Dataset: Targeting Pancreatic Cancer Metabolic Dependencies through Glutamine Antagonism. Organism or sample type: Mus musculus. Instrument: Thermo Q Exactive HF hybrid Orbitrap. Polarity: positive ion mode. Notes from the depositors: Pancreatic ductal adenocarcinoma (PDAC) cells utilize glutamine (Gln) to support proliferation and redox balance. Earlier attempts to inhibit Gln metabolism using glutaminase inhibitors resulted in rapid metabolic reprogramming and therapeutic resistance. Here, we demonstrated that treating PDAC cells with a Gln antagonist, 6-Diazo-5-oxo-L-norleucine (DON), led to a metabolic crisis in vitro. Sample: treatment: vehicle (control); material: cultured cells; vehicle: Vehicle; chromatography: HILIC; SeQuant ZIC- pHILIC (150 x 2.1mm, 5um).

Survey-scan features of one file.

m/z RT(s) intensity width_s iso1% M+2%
78.015 704 5.6e4 13 - -
487.668 704 4.7e4 8 - -
380.111 704 4.3e4 13 - -
263.086 704 3.7e4 12 - -
400.229 705 6.9e4 21 - -
272.171 705 4.2e4 10 - -
263.073 706 5.6e4 13 - -
177.025 706 5.4e4 10 - -
584.158 706 4.6e4 11 - -
142.086 706 4.2e4 46 - -
87.056 708 2.4e5 11 - -
88.076 708 1.2e5 19 - -
78.014 708 1.1e5 5 - -
116.034 708 7.2e4 12 - -
226.037 708 6.4e4 13 - -
328.110 708 5.3e4 12 - -
204.087 708 5.1e4 8 - -
148.028 709 2.0e5 7 - -
85.029 709 1.0e5 14 - -
69.034 709 6.7e4 11 - -
103.052 709 5.3e4 10 - -
88.040 709 5.1e4 12 - -
333.176 709 4.8e4 15 - -
121.896 709 3.5e4 11 - -
212.038 710 2.0e5 29 - -
306.129 710 1.5e5 11 - -
135.067 710 1.2e5 10 - -
158.154 710 9.3e4 28 - -
236.073 710 7.9e4 15 - -
100.076 710 7.8e4 19 - -
204.134 710 7.1e4 12 - -
470.142 710 5.9e4 15 - -
211.983 710 5.8e4 28 - -
546.200 710 5.2e4 15 - -
288.104 710 5.0e4 13 - -
138.055 710 4.3e4 9 - -
212.064 710 4.2e4 8 - -
170.042 712 2.2e5 12 - -
121.913 712 1.9e5 11 - -
78.036 712 1.5e5 11 - -
